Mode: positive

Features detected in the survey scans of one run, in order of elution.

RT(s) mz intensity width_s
606 213.886 6.1e0 5
606 184.001 6.1e0 4
606 114.017 5.1e0 4
606 111.120 5.7e0 5
607 102.094 1.7e1 3
607 337.239 5.1e0 5
607 274.871 5.1e0 5
608 100.012 7.1e0 8
608 145.964 1.3e1 5
609 143.966 1.7e1 7
609 140.998 1.3e1 3
609 700.373 9.1e0 4
610 367.144 1.7e1 3
610 367.150 2.0e1 4
610 113.020 1.5e1 9
610 699.360 1.5e1 6
610 147.976 6.3e0 4
611 730.291 2.3e1 4
611 659.372 2.2e1 4
611 182.992 2.5e1 5
611 185.995 1.0e1 6
611 138.992 6.2e0 5
611 102.035 6.1e0 9
611 318.293 5.1e0 3
612 497.314 2.6e1 5
612 115.965 2.1e1 6
612 677.379 1.0e1 5
613 155.000 3.9e1 15
613 100.017 9.0e0 4
613 699.373 2.3e1 3
613 241.893 1.7e1 8
614 184.994 2.1e1 4
614 117.965 1.4e1 7
614 695.432 1.2e1 4
615 182.987 4.1e1 4
615 258.904 7.5e0 4
615 169.983 1.9e1 7
615 381.278 4.1e0 5
616 367.155 2.0e1 7
616 111.521 1.5e1 6
617 110.525 7.1e0 2
618 354.281 1.2e1 3
618 101.071 5.1e0 4
618 115.970 2.2e1 13
618 184.990 2.1e1 6
618 142.994 5.0e0 3
620 476.284 4.3e1 6
620 102.093 1.7e1 10
620 111.984 1.5e1 5
620 110.515 5.1e0 5
621 201.015 2.5e1 10
621 113.022 1.6e1 5
621 366.151 1.4e1 3
621 130.971 3.0e1 5
621 142.967 1.1e1 8
622 111.119 6.1e0 2
622 163.994 5.1e0 4
622 187.982 5.1e0 4
623 100.017 1.1e1 3
623 125.975 5.1e0 4
623 100.512 3.2e1 42
623 167.988 5.1e0 4
624 130.974 2.4e1 4
624 169.979 1.5e1 6
624 477.290 1.3e1 2
624 492.287 1.2e1 8
624 241.893 2.3e1 5
624 138.996 7.1e0 4
625 102.018 5.1e0 4
625 101.015 5.1e0 6
626 261.228 2.5e1 4
626 112.521 1.6e1 4
626 701.345 9.1e0 4
626 107.075 4.1e0 4
627 155.002 3.6e1 5
627 182.985 3.4e1 2
627 128.957 3.1e1 5
627 115.971 2.0e1 5
627 677.384 1.0e1 4
628 730.288 3.8e1 5
628 117.961 1.0e1 4
629 367.155 2.6e1 3
629 369.146 6.1e0 5
629 335.267 4.1e1 6
629 111.523 2.4e1 10
629 615.274 6.1e0 3
630 114.969 8.1e0 3
630 699.363 4.3e1 4
630 731.295 2.8e1 9
630 102.036 7.1e0 5
630 146.990 5.8e0 4
630 110.520 5.1e0 3
631 497.323 3.0e1 4
631 366.154 1.7e1 7
631 595.305 9.1e0 4
631 696.438 7.1e0 6
631 309.215 5.0e0 11
632 367.658 1.3e1 7
633 130.974 2.4e1 6
633 313.919 5.1e0 4
633 114.016 4.4e0 4
633 186.965 3.3e1 8
633 139.988 3.3e1 8
633 242.889 8.1e0 7
633 101.011 5.1e0 6
634 699.377 2.7e1 7
634 111.526 2.5e1 7
634 141.003 1.3e1 8
635 182.988 3.2e1 5
635 286.125 5.1e0 5
635 126.968 5.1e0 5
636 143.966 2.6e1 26
636 303.889 6.1e0 3
636 286.635 5.1e0 4
636 201.014 2.6e1 11
636 111.986 1.9e1 12
636 169.982 1.3e1 9
636 112.965 1.1e1 6
637 335.266 1.7e1 8
638 111.522 1.9e1 4
638 125.971 7.1e0 5
639 115.972 2.6e1 5
639 695.426 1.3e1 4
639 101.073 1.0e1 12
640 102.131 7.1e0 4
640 733.315 6.7e0 3
641 699.352 2.2e1 5
641 241.898 1.3e1 4
641 113.022 1.4e1 6
641 100.018 9.1e0 5
641 114.972 6.1e0 3
642 102.092 1.5e1 4
642 107.077 4.1e0 3
642 128.958 3.2e1 27
642 111.984 1.6e1 3
642 261.222 9.8e0 5
642 577.282 5.1e0 4
642 149.957 4.6e0 4
643 182.990 3.4e1 7
643 139.991 3.4e1 9
643 101.014 5.1e0 5
643 111.525 2.3e1 5
643 130.008 5.1e0 5
644 144.983 7.1e0 3
644 149.036 7.1e0 3
644 243.892 6.1e0 4
645 695.408 1.1e1 5
645 659.376 6.5e0 3
645 130.975 2.6e1 9
645 700.348 8.1e0 5
646 241.889 1.8e1 7
646 497.326 5.1e0 7
646 677.402 5.1e0 3
647 125.977 8.1e0 5
647 275.905 4.1e0 5
648 111.522 2.0e1 9
648 111.525 2.5e1 9
648 184.992 2.4e1 14
648 115.969 2.2e1 9
648 142.967 1.0e1 4
649 100.515 2.7e1 9
649 245.896 5.1e0 3
650 112.520 1.4e1 16
650 492.291 1.1e1 9
650 169.989 1.0e1 3
650 204.972 5.8e0 4
651 155.005 3.0e1 8
651 130.975 2.2e1 4
652 241.894 2.5e1 8
652 124.968 5.1e0 4
652 141.001 2.1e1 4
653 331.144 5.1e0 4
654 128.955 2.9e1 8
654 100.016 1.2e1 8
655 112.966 1.3e1 4
655 101.017 7.1e0 6
655 155.001 3.2e1 4
655 186.970 2.4e1 5
655 102.129 5.5e0 4
656 141.005 2.3e1 3
656 102.096 1.7e1 11
656 559.173 1.3e1 5
656 100.012 7.1e0 3
657 469.253 1.1e1 3
658 505.265 2.6e1 12
658 201.011 2.1e1 5
659 141.001 1.4e1 8
659 182.992 3.7e1 8
659 130.970 2.1e1 5
659 527.247 1.5e1 7
659 100.016 1.0e1 5
659 142.964 6.6e0 4
660 101.011 7.9e0 6
660 110.020 2.7e1 4
660 110.522 7.5e0 8
661 158.965 4.3e1 7
662 130.972 2.0e1 7
662 159.973 9.6e0 5
662 145.933 7.1e0 4
663 577.272 6.1e0 6
